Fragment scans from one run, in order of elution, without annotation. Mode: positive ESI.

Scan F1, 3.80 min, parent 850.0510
82.945 [13.0], 110.009 [11.0], 191.973 [10.1], 314.925 [10.4],
314.968 [10.7], 316.752 [10.1], 384.696 [10.7], 386.815 [11.5],
409.388 [10.4], 423.716 [10.7], 426.998 [13.5], 450.826 [11.3],
517.161 [16.6], 657.312 [15.2], 666.995 [12.4], 698.685 [11.5],
734.376 [9.9], 742.478 [10.4], 807.921 [16.3], 807.999 [100.0],
809.006 [23.9], 809.054 [11.0]

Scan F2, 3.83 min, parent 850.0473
147.110 [11.1], 164.957 [11.9], 195.152 [11.9], 225.927 [13.4],
233.082 [11.5], 246.279 [15.7], 249.960 [18.0], 275.974 [16.9],
355.439 [13.0], 365.961 [15.7], 387.291 [16.9], 463.923 [12.3],
560.807 [11.1], 603.972 [11.5], 634.693 [12.3], 644.016 [11.1],
656.038 [12.3], 670.732 [18.0], 695.977 [14.6], 789.931 [13.4],
807.990 [100.0], 820.566 [12.6]

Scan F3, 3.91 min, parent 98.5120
77.996 [6.0], 79.019 [13.4], 87.003 [100.0], 88.014 [7.2],
94.029 [10.9], 96.009 [51.9], 96.999 [9.9]

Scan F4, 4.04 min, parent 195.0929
95.086 [95.3], 111.956 [37.2], 131.972 [53.5], 143.084 [72.1],
143.987 [81.4], 150.973 [48.8], 154.117 [60.4], 155.974 [90.7],
160.988 [100.0], 172.011 [74.4], 177.114 [83.7]

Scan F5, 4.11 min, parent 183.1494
85.069 [15.6], 97.079 [14.3], 97.966 [12.7], 113.959 [25.7],
117.979 [16.9], 125.986 [20.3], 131.965 [24.0], 141.958 [31.2],
142.053 [12.7], 143.002 [11.8], 143.960 [11.8], 150.961 [13.5],
154.076 [13.5], 156.101 [17.3], 156.139 [100.0], 157.141 [14.3],
158.018 [19.4], 159.968 [50.6], 161.011 [4.6], 161.038 [15.2],
164.110 [17.3], 183.152 [53.2]

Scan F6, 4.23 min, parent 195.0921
83.016 [19.2], 85.064 [13.7], 102.948 [18.7], 117.002 [11.5],
123.044 [26.9], 134.964 [22.5], 135.043 [100.0], 152.971 [18.1],
153.016 [22.0], 159.006 [31.3], 161.005 [22.5], 163.043 [18.1],
168.956 [9.3], 170.960 [17.6], 172.941 [18.7], 188.991 [21.4]

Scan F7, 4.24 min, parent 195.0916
97.062 [21.2], 116.996 [11.9], 128.984 [12.4], 134.958 [18.6],
135.043 [42.9], 138.062 [15.0], 152.968 [5.8], 155.991 [12.4],
159.015 [15.5], 163.008 [21.7], 163.039 [34.5], 167.043 [17.3],
170.983 [14.2], 172.095 [20.3], 176.073 [13.7], 185.050 [12.4],
193.027 [11.5], 195.088 [100.0]

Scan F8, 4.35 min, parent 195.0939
80.948 [56.7], 110.071 [41.8], 113.960 [49.2], 116.997 [37.3],
121.099 [68.6], 123.081 [47.8], 130.069 [50.8], 135.044 [100.0],
135.118 [61.2], 138.066 [83.6], 152.061 [94.0], 152.972 [88.1],
154.946 [50.8], 160.057 [43.3], 163.035 [32.8], 172.984 [44.8]

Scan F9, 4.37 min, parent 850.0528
77.874 [31.6], 83.020 [12.5], 174.129 [22.1], 175.986 [15.2],
264.864 [14.1], 324.923 [12.9], 336.973 [15.2], 389.858 [12.2],
452.747 [12.9], 469.192 [15.2], 496.946 [13.7], 497.543 [14.5],
515.782 [16.0], 592.940 [21.3], 616.704 [12.2], 634.813 [12.9],
674.938 [13.3], 711.792 [17.1], 761.926 [15.2], 790.089 [16.3],
807.996 [100.0], 809.005 [17.9]

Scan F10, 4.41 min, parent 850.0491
84.017 [12.8], 126.052 [12.1], 167.941 [12.1], 168.081 [13.5],
191.918 [12.1], 243.134 [11.5], 292.890 [11.8], 299.926 [20.9],
429.851 [18.2], 434.912 [13.1], 452.172 [11.1], 454.801 [11.8],
490.011 [15.1], 494.834 [11.1], 496.976 [11.1], 519.964 [12.8],
600.775 [12.8], 659.670 [12.5], 675.952 [11.8], 728.906 [12.1],
807.912 [13.8], 807.998 [100.0]

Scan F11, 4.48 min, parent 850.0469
83.021 [16.6], 98.995 [19.9], 204.090 [18.0], 246.890 [18.0],
299.925 [24.6], 342.126 [18.0], 344.906 [25.1], 359.928 [17.1],
372.944 [17.5], 426.934 [16.6], 503.769 [16.6], 601.926 [19.9],
640.889 [16.6], 662.277 [19.0], 672.937 [17.5], 703.939 [19.0],
705.656 [18.5], 775.109 [16.6], 808.002 [100.0], 809.004 [19.4],
817.581 [17.5], 845.645 [18.5]

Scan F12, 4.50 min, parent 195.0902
81.997 [12.0], 91.055 [18.5], 108.051 [24.0], 113.967 [23.5],
116.998 [43.5], 118.834 [17.0], 135.008 [17.5], 136.048 [24.0],
138.067 [29.5], 140.000 [18.5], 140.957 [33.5], 154.969 [14.5],
155.124 [21.0], 155.844 [14.5], 156.157 [23.0], 159.020 [18.5],
163.038 [14.5], 170.990 [12.5], 172.055 [20.0], 173.983 [16.0],
186.051 [20.5], 195.091 [100.0]

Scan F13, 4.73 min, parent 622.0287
167.934 [2.3], 191.955 [2.2], 208.969 [4.4], 212.911 [2.6],
225.928 [2.2], 246.922 [2.0], 248.915 [2.5], 250.912 [2.1],
266.985 [1.9], 287.942 [2.0], 309.951 [3.2], 331.954 [2.9],
334.881 [2.4], 382.276 [2.3], 393.971 [4.1], 413.976 [1.9],
455.996 [2.3], 477.992 [2.5], 540.009 [10.0], 540.178 [2.4],
558.006 [5.0], 622.029 [100.0]

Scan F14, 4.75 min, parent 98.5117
75.027 [5.6], 77.998 [13.8], 82.996 [15.8], 85.016 [7.7],
87.003 [100.0], 88.004 [7.9], 88.016 [8.8], 96.008 [27.8],
97.009 [6.3]

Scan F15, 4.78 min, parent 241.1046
97.991 [11.2], 101.096 [11.5], 117.981 [9.4], 121.998 [11.2],
124.082 [10.5], 156.140 [10.1], 159.970 [27.6], 160.975 [28.3],
162.053 [8.7], 169.092 [15.4], 172.992 [14.7], 177.006 [9.4],
183.151 [19.2], 185.096 [15.0], 185.985 [5.6], 199.059 [16.4],
206.158 [10.5], 209.194 [12.9], 218.122 [15.7], 219.034 [17.1],
222.023 [9.1], 241.106 [100.0]

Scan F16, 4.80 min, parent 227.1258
84.962 [25.8], 108.041 [13.3], 113.047 [17.3], 113.966 [26.6],
114.090 [16.1], 122.112 [16.5], 125.984 [19.4], 131.994 [16.5],
135.120 [14.9], 141.114 [18.5], 144.000 [19.4], 157.992 [15.3],
162.007 [16.9], 163.942 [13.3], 171.013 [36.7], 184.031 [14.9],
186.959 [23.4], 187.013 [15.7], 189.981 [14.1], 195.012 [21.4],
223.049 [14.5], 227.123 [100.0]

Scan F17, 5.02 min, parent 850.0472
86.093 [16.5], 177.981 [14.7], 211.142 [14.3], 224.957 [18.3],
234.969 [14.3], 246.925 [14.3], 247.019 [20.5], 298.917 [17.0],
319.934 [15.6], 330.983 [17.4], 398.883 [15.6], 408.802 [17.0],
452.905 [15.2], 492.984 [22.8], 502.841 [14.7], 544.373 [17.4],
563.984 [18.8], 662.977 [14.7], 697.790 [17.0], 808.003 [100.0],
809.017 [22.3], 832.808 [20.5]

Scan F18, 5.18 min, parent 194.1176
79.057 [16.6], 83.022 [22.9], 84.024 [9.6], 91.056 [9.0],
100.989 [7.8], 107.048 [12.6], 107.958 [7.8], 134.961 [9.9],
135.043 [29.8], 137.098 [15.7], 138.064 [7.8], 146.997 [9.6],
151.001 [10.2], 152.950 [15.7], 153.949 [11.1], 156.961 [12.0],
159.114 [8.7], 174.944 [8.1], 174.987 [7.2], 182.895 [8.1],
187.997 [8.4], 194.119 [100.0]

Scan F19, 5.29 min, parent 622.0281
202.978 [2.6], 204.978 [3.2], 210.917 [3.7], 227.927 [3.4],
229.920 [4.2], 243.940 [5.6], 248.925 [2.2], 254.918 [2.2],
265.948 [3.1], 269.934 [3.7], 287.941 [2.9], 288.927 [3.0],
311.992 [2.3], 393.969 [3.0], 411.988 [2.4], 412.252 [2.2],
457.988 [2.4], 475.992 [3.1], 477.987 [4.8], 540.002 [14.3],
558.015 [4.1], 622.026 [100.0]

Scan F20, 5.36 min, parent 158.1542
102.090 [17.2], 103.094 [4.0], 106.990 [6.7], 113.969 [6.3],
114.983 [2.8], 115.953 [6.3], 116.994 [9.1], 117.957 [4.4],
133.961 [6.9], 158.156 [100.0]

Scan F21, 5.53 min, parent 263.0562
82.073 [9.7], 97.991 [15.0], 144.996 [10.9], 149.019 [7.6],
161.133 [10.3], 162.969 [12.1], 175.150 [9.4], 181.084 [13.2],
191.002 [20.3], 195.983 [12.9], 200.985 [12.1], 207.033 [50.3],
223.061 [39.4], 224.051 [10.0], 225.042 [59.7], 227.019 [29.1],
235.128 [8.5], 238.979 [10.3], 245.229 [9.4], 261.196 [10.9],
261.223 [9.4], 263.055 [100.0]

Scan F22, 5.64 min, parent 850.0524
110.068 [14.9], 113.108 [13.8], 130.104 [12.7], 133.059 [14.9],
164.958 [13.0], 171.072 [14.9], 171.115 [17.7], 183.082 [14.5],
215.102 [16.3], 235.939 [13.8], 363.166 [14.5], 374.837 [14.1],
377.185 [15.9], 409.176 [13.0], 444.288 [17.7], 462.959 [13.4],
498.038 [13.4], 554.304 [16.7], 671.645 [13.0], 808.005 [100.0],
808.987 [18.1], 850.062 [19.6]

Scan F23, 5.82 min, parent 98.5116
77.998 [51.0], 85.066 [7.6], 87.003 [100.0], 88.004 [8.0],
88.024 [9.8], 95.011 [10.0], 96.008 [42.9], 96.034 [7.6],
96.096 [10.4], 97.008 [10.0]

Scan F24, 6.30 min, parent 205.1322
83.045 [13.1], 98.984 [21.2], 144.993 [40.6], 146.992 [17.1],
150.992 [18.0], 159.028 [15.8], 163.004 [20.3], 179.127 [9.5],
195.943 [9.9], 205.131 [100.0]

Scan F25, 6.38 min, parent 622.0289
101.077 [3.0], 119.046 [2.9], 129.101 [3.7], 205.827 [3.4],
206.899 [3.4], 206.969 [8.1], 241.942 [2.9], 244.933 [3.5],
246.923 [5.2], 267.935 [7.6], 309.953 [4.1], 338.934 [3.6],
393.972 [7.1], 415.966 [3.9], 436.860 [2.8], 449.997 [3.0],
455.993 [8.3], 457.367 [2.7], 477.991 [4.1], 540.005 [10.6],
558.022 [2.9], 622.026 [100.0]

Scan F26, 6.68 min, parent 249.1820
95.017 [17.4], 134.960 [17.4], 151.976 [14.0], 158.928 [14.0],
166.964 [16.6], 177.023 [24.3], 178.934 [9.8], 190.021 [17.0],
202.843 [11.1], 207.963 [12.3], 225.027 [11.9], 227.030 [13.6],
230.238 [10.6], 236.061 [4.7], 246.919 [16.2], 247.073 [16.6],
249.183 [100.0]

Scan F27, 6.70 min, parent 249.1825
84.958 [7.0], 97.951 [11.3], 124.087 [11.3], 153.005 [11.3],
170.984 [13.3], 184.946 [10.0], 193.114 [9.0], 207.170 [14.3],
229.107 [9.3], 232.217 [18.6], 247.268 [5.6], 249.183 [100.0]

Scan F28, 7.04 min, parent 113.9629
90.941 [23.2], 111.145 [19.3], 113.965 [100.0]

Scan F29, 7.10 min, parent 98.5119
79.019 [13.4], 87.007 [66.9], 94.027 [18.3], 96.010 [100.0],
97.010 [21.4]

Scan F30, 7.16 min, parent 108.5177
77.998 [25.0], 83.000 [14.9], 86.007 [20.9], 87.004 [100.0],
96.008 [29.9], 97.013 [10.1]

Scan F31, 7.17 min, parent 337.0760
143.011 [8.0], 153.962 [8.7], 165.051 [11.6], 166.996 [3.8],
191.001 [10.6], 203.074 [6.6], 235.100 [5.0], 247.158 [4.5],
249.022 [5.9], 255.891 [7.1], 258.935 [5.4], 264.165 [7.6],
284.931 [6.1], 290.835 [5.2], 291.156 [9.2], 297.912 [5.7],
311.157 [9.0], 321.237 [6.9], 327.930 [5.9], 335.160 [7.3],
335.232 [6.9], 337.077 [100.0]

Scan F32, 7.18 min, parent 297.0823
83.000 [42.0], 125.032 [32.0], 131.083 [41.0], 136.926 [32.0],
158.993 [39.0], 160.957 [39.0], 165.087 [36.0], 183.127 [40.0],
190.998 [87.0], 212.118 [38.0], 223.933 [56.0], 225.046 [100.0],
226.088 [51.0], 248.988 [45.0], 249.989 [52.0], 264.996 [67.0],
267.995 [33.0], 279.234 [60.0], 281.049 [43.0], 283.042 [41.0],
286.038 [35.0], 295.221 [57.0]

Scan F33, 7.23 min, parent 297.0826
138.100 [14.2], 147.114 [11.4], 176.969 [11.4], 192.978 [12.1],
194.856 [14.2], 194.990 [14.9], 209.014 [18.3], 224.027 [13.8],
225.047 [17.3], 243.215 [12.5], 248.994 [27.7], 253.198 [19.0],
254.121 [11.8], 255.083 [11.4], 266.998 [30.8], 273.029 [12.8],
279.229 [14.5], 281.053 [39.8], 283.034 [100.0], 284.042 [19.0],
288.346 [15.6], 295.232 [11.8]

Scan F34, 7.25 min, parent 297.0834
116.989 [40.0], 127.000 [40.0], 141.092 [35.0], 145.087 [32.0],
167.072 [32.0], 190.997 [30.0], 194.973 [32.0], 212.984 [33.0],
219.171 [29.0], 224.019 [30.0], 227.036 [33.0], 237.024 [32.0],
237.096 [38.0], 238.039 [36.0], 244.055 [49.0], 263.971 [42.0],
265.036 [38.0], 266.999 [46.0], 268.996 [43.0], 269.078 [46.0],
279.127 [38.0], 281.049 [100.0]

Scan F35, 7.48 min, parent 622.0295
223.933 [2.8], 228.908 [3.5], 229.918 [4.6], 233.138 [2.8],
245.938 [5.7], 247.925 [2.8], 254.931 [2.8], 269.940 [6.2],
289.998 [3.8], 312.102 [3.3], 331.959 [2.8], 351.953 [4.0],
352.042 [3.4], 352.952 [4.3], 392.868 [2.8], 393.967 [7.7],
402.107 [5.0], 475.994 [4.0], 540.006 [17.2], 562.974 [2.8],
619.005 [3.4], 622.028 [100.0]

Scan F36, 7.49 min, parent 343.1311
77.006 [66.0], 95.016 [94.0], 95.039 [72.0], 97.100 [56.0],
119.084 [66.0], 139.110 [56.0], 152.055 [74.0], 184.077 [58.0],
213.112 [62.0], 218.085 [58.0], 247.965 [68.0], 253.880 [82.0],
269.932 [66.0], 296.337 [76.0], 297.125 [94.0], 308.067 [80.0],
311.072 [64.0], 320.085 [80.0], 325.260 [66.0], 330.134 [86.0],
341.244 [90.0], 343.133 [100.0]

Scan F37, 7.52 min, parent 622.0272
132.922 [5.3], 135.080 [4.6], 149.022 [3.9], 163.078 [5.9],
175.034 [3.8], 184.070 [4.5], 193.084 [4.8], 253.939 [5.4],
267.941 [4.9], 270.000 [5.2], 304.915 [3.8], 324.373 [4.2],
328.949 [4.4], 384.909 [4.9], 413.975 [10.6], 455.991 [4.6],
456.982 [4.5], 478.136 [4.1], 510.834 [4.2], 522.078 [5.3],
540.004 [6.5], 622.029 [100.0]

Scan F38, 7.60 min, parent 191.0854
83.024 [13.0], 116.970 [8.8], 130.991 [10.1], 133.966 [8.0],
145.102 [8.3], 149.025 [4.7], 165.071 [8.8], 167.944 [8.6],
173.061 [5.2], 189.067 [9.3], 191.086 [100.0]

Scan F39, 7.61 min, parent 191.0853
111.078 [9.7], 126.999 [7.3], 136.122 [12.0], 148.035 [9.4],
149.952 [6.3], 153.964 [5.0], 165.069 [7.9], 167.961 [7.1],
189.066 [21.5], 191.086 [100.0]

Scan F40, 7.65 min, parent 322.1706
85.068 [48.4], 86.105 [30.6], 116.011 [16.1], 139.894 [24.2],
145.064 [27.4], 149.126 [29.0], 151.075 [19.4], 173.010 [20.2],
191.021 [16.9], 193.079 [26.6], 202.903 [34.7], 203.070 [30.6],
228.828 [27.4], 229.152 [19.4], 229.953 [13.7], 231.033 [18.6],
233.214 [20.2], 261.027 [22.6], 265.137 [25.8], 320.229 [35.5],
322.171 [100.0]

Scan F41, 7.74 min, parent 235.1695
83.024 [9.4], 99.993 [10.2], 105.034 [12.9], 115.048 [6.5],
125.028 [8.3], 133.016 [8.9], 133.934 [6.2], 134.964 [7.0],
135.080 [10.8], 159.005 [11.8], 163.074 [5.6], 171.029 [5.4],
175.966 [8.9], 179.109 [16.1], 194.920 [7.3], 215.059 [11.3],
235.171 [100.0]

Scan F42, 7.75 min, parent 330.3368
78.004 [14.7], 95.014 [11.3], 125.062 [23.1], 137.135 [15.1],
143.009 [15.6], 161.093 [11.8], 197.029 [15.1], 207.127 [18.1],
209.116 [14.7], 213.083 [10.9], 267.828 [12.6], 268.054 [12.2],
285.257 [5.0], 289.903 [10.5], 302.811 [14.3], 303.186 [13.0],
309.056 [11.3], 309.839 [24.4], 312.321 [8.4], 328.272 [10.9],
330.337 [100.0]

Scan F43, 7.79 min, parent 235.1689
106.979 [1.9], 125.028 [2.2], 131.047 [3.1], 135.068 [2.6],
135.926 [1.4], 158.981 [2.3], 163.078 [4.1], 179.110 [10.6],
193.080 [1.4], 200.109 [2.7], 203.142 [2.0], 223.145 [1.8],
235.171 [100.0]

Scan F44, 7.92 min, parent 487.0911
183.020 [7.1], 223.025 [5.8], 225.056 [4.7], 235.999 [4.7],
245.886 [5.0], 258.943 [4.8], 312.973 [4.5], 313.943 [4.7],
321.203 [5.1], 338.934 [4.7], 348.899 [5.7], 354.856 [5.8],
398.435 [5.9], 401.000 [5.1], 417.207 [5.4], 419.817 [5.0],
460.218 [8.4], 471.061 [5.8], 472.383 [4.8], 484.927 [6.2],
485.270 [4.8], 487.088 [100.0]

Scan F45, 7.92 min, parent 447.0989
166.864 [15.9], 191.002 [13.9], 207.035 [27.4], 223.062 [100.0],
224.068 [38.5], 225.042 [79.0], 226.044 [26.6], 227.028 [23.4],
252.960 [18.2], 257.981 [16.7], 268.867 [14.7], 289.094 [13.5],
305.199 [13.5], 345.905 [15.9], 358.801 [15.9], 362.029 [18.7],
379.028 [22.6], 385.261 [23.8], 393.200 [14.7], 418.291 [19.8],
429.091 [41.7], 431.509 [15.1]

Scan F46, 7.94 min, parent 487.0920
142.936 [4.2], 189.128 [3.9], 224.065 [9.6], 225.041 [4.4],
227.024 [4.5], 242.787 [4.4], 244.047 [3.8], 252.981 [3.9],
277.022 [3.4], 289.135 [5.3], 293.818 [3.4], 293.986 [4.3],
337.212 [7.9], 346.891 [3.6], 389.929 [3.7], 395.070 [3.8],
408.961 [3.7], 418.203 [5.9], 429.044 [3.9], 473.326 [3.9],
485.116 [4.6], 487.093 [100.0]

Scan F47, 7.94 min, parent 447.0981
123.079 [13.6], 125.092 [18.9], 149.043 [14.0], 185.014 [13.6],
192.002 [20.2], 223.062 [100.0], 224.069 [14.4], 225.041 [43.6],
304.983 [14.4], 324.994 [19.8], 345.982 [15.2], 350.968 [15.2],
360.025 [26.8], 361.019 [14.8], 362.958 [16.9], 371.759 [15.2],
373.179 [14.4], 401.220 [14.4], 407.282 [22.6], 429.095 [32.9],
431.100 [29.2], 432.088 [14.4]

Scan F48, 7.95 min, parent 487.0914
170.862 [5.5], 223.070 [5.2], 225.059 [14.1], 248.095 [5.9],
262.941 [5.1], 325.022 [7.5], 337.207 [5.7], 343.020 [4.0],
354.901 [4.7], 371.158 [4.0], 408.812 [5.5], 408.843 [4.3],
412.099 [4.8], 412.162 [5.5], 417.029 [4.2], 438.533 [4.6],
445.250 [4.4], 453.216 [4.3], 462.892 [5.1], 464.252 [4.2],
485.111 [5.8], 487.093 [100.0]

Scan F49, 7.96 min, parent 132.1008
79.018 [13.1], 86.095 [100.0], 113.965 [7.9], 118.044 [17.6],
132.102 [54.8]

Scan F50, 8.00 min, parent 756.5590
80.948 [5.4], 86.095 [5.2], 115.053 [5.2], 123.039 [5.0],
184.073 [100.0], 194.118 [4.7], 209.117 [5.3], 252.172 [4.5],
282.847 [5.0], 334.947 [5.9], 353.164 [4.6], 395.963 [4.7],
442.877 [4.2], 494.321 [5.2], 502.059 [4.5], 557.292 [4.9],
573.854 [4.7], 622.813 [5.0], 678.791 [4.3], 724.901 [5.2],
743.404 [4.7], 756.553 [30.3]

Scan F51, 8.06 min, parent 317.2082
95.074 [15.8], 97.101 [10.2], 116.070 [11.6], 117.069 [9.5],
140.983 [9.1], 206.896 [9.1], 223.132 [15.1], 227.007 [9.5],
235.242 [8.8], 253.952 [9.5], 258.964 [11.6], 259.148 [9.8],
264.840 [9.1], 267.265 [8.8], 272.014 [8.8], 272.721 [9.5],
276.262 [9.5], 278.065 [12.3], 279.087 [8.8], 311.947 [10.2],
315.202 [13.0], 317.212 [100.0]

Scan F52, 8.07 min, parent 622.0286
89.059 [4.4], 149.099 [4.0], 165.090 [5.1], 183.961 [4.3],
199.088 [5.1], 224.861 [4.2], 233.187 [4.6], 269.934 [6.2],
272.928 [4.5], 277.782 [4.8], 331.951 [5.2], 333.172 [5.1],
362.879 [5.1], 371.222 [3.8], 378.840 [5.8], 435.001 [5.6],
462.834 [4.3], 540.002 [9.7], 607.982 [3.9], 620.384 [3.9],
620.440 [13.4], 622.028 [100.0]

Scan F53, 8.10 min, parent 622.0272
155.066 [5.0], 195.037 [3.8], 212.915 [4.3], 254.929 [5.7],
269.936 [3.8], 287.962 [5.0], 289.945 [4.4], 290.921 [5.3],
295.115 [4.7], 316.938 [3.7], 361.201 [5.1], 371.965 [10.6],
392.031 [3.7], 393.973 [6.3], 403.788 [3.9], 420.451 [3.7],
455.987 [3.9], 477.971 [4.2], 540.007 [6.2], 541.010 [5.8],
620.432 [8.2], 622.029 [100.0]

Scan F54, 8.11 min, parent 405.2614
105.032 [5.3], 143.011 [6.4], 170.951 [4.5], 181.160 [5.0],
190.046 [5.1], 207.953 [4.7], 213.044 [6.0], 228.963 [4.5],
239.034 [5.3], 245.074 [7.9], 271.059 [5.7], 271.110 [5.4],
319.208 [5.7], 331.135 [5.4], 337.200 [4.8], 341.025 [6.5],
342.821 [4.8], 343.189 [5.4], 356.144 [4.3], 356.847 [4.3],
364.261 [5.4], 405.262 [100.0]

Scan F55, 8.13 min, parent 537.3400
137.095 [11.9], 181.092 [9.3], 191.026 [7.8], 239.146 [7.5],
280.766 [7.8], 285.846 [7.2], 340.195 [7.8], 350.984 [7.5],
357.050 [7.8], 358.793 [8.5], 371.204 [9.0], 381.139 [12.4],
398.918 [8.3], 455.510 [10.3], 457.819 [9.8], 460.991 [9.0],
466.252 [8.5], 478.915 [8.3], 498.491 [10.1], 507.486 [10.9],
511.743 [9.8], 537.346 [100.0]

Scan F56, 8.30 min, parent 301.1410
80.947 [9.6], 82.949 [5.3], 90.062 [11.2], 138.103 [8.5],
153.054 [6.1], 188.855 [10.9], 204.991 [7.5], 213.041 [12.0],
220.912 [7.5], 226.087 [9.9], 232.867 [9.1], 237.930 [9.9],
242.918 [9.1], 255.001 [10.9], 256.032 [7.7], 269.982 [5.3],
286.007 [5.6], 287.173 [5.3], 288.955 [6.1], 291.012 [8.5],
299.194 [15.7], 301.137 [100.0]

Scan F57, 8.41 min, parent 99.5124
79.016 [16.6], 79.990 [26.0], 85.023 [12.3], 87.006 [36.4],
87.989 [13.6], 88.005 [62.4], 89.982 [14.6], 96.009 [14.9],
96.982 [16.2], 97.010 [100.0], 98.007 [20.1]

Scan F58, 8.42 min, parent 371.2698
82.942 [19.0], 83.086 [21.0], 136.934 [17.0], 142.965 [17.0],
145.064 [30.5], 162.944 [20.0], 181.086 [17.0], 193.996 [29.5],
234.964 [18.0], 237.120 [22.5], 253.099 [17.5], 259.006 [24.0],
263.138 [18.5], 263.983 [19.0], 303.190 [23.5], 331.275 [18.5],
331.297 [28.0], 362.260 [22.0], 369.127 [18.0], 369.192 [38.0],
369.224 [21.0], 371.268 [100.0]

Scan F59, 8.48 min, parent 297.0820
139.072 [6.7], 178.998 [9.1], 191.000 [6.0], 199.875 [6.0],
207.030 [15.4], 208.033 [9.1], 209.015 [15.7], 225.016 [6.5],
225.043 [29.0], 226.042 [12.9], 248.987 [23.8], 264.985 [7.6],
265.021 [44.3], 266.017 [6.7], 267.000 [34.4], 267.994 [7.8],
268.985 [10.1], 281.052 [100.0], 282.047 [16.4], 283.030 [81.7],
284.032 [11.6], 285.040 [6.3]

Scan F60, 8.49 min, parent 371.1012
77.005 [6.3], 91.057 [10.1], 118.907 [6.1], 156.945 [6.5],
225.210 [6.5], 250.963 [7.4], 265.017 [14.5], 266.995 [8.5],
268.981 [17.1], 269.980 [9.9], 270.963 [6.8], 283.029 [6.8],
285.009 [37.3], 286.022 [7.7], 299.067 [11.4], 300.065 [9.2],
333.091 [8.5], 355.070 [100.0], 355.163 [6.8], 356.078 [19.3],
357.070 [10.6], 371.096 [11.0]

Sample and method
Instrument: maXis 4G
Sample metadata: run type: blank
Data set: Nobel twin study blood plasma
